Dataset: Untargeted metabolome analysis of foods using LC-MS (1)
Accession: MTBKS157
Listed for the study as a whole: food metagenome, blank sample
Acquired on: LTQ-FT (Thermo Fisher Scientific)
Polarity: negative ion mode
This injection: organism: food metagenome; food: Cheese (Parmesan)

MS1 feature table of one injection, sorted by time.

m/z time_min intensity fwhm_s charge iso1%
273.193 8.99 7.3e4 24 1 9
402.917 9.23 9.3e4 9 - -
434.872 9.48 1.6e5 19 - -
402.917 9.72 3.1e5 27 - -
777.815 9.90 7.4e4 54 - -
518.895 9.97 8.2e4 56 1 23
404.915 10.00 8.6e4 39 1 11
402.917 10.02 3.7e5 36 - -
678.810 10.02 2.8e5 56 - -
662.833 10.02 2.6e5 56 1 27
776.814 10.02 1.5e5 52 - -
634.838 10.02 1.4e5 59 - -
793.792 10.02 8.6e4 50 - -
549.854 10.02 7.1e4 59 - -
550.850 10.05 7.1e4 61 - -
532.875 10.07 5.6e5 59 1 20
516.897 10.07 2.2e5 59 1 31
548.852 10.10 6.0e5 59 - -
418.894 10.10 4.9e5 63 - -
288.936 10.10 4.0e5 66 - -
434.872 10.10 2.6e5 50 1 7
274.957 10.10 8.0e4 62 1 14
403.918 10.10 7.7e4 59 1 18
304.914 10.13 2.8e5 67 1 4
564.830 10.13 2.5e5 56 1 9
792.791 10.13 2.4e5 50 - -
808.769 10.13 1.7e5 52 1 22
646.855 10.16 1.0e5 54 1 43
694.788 10.16 1.0e5 50 1 14
922.750 10.16 8.7e4 50 1 49
618.860 10.18 1.4e5 59 - -
272.959 10.28 3.5e5 56 1 4
273.960 10.28 7.1e4 60 1 15
632.975 10.38 2.1e5 13 1 25
762.933 10.38 1.6e5 11 1 33
778.910 10.38 1.2e5 13 1 24
892.892 10.38 1.1e5 13 1 38
908.870 10.38 8.2e4 12 1 24
664.930 10.38 7.0e4 15 - -
648.952 10.41 2.3e5 13 1 18
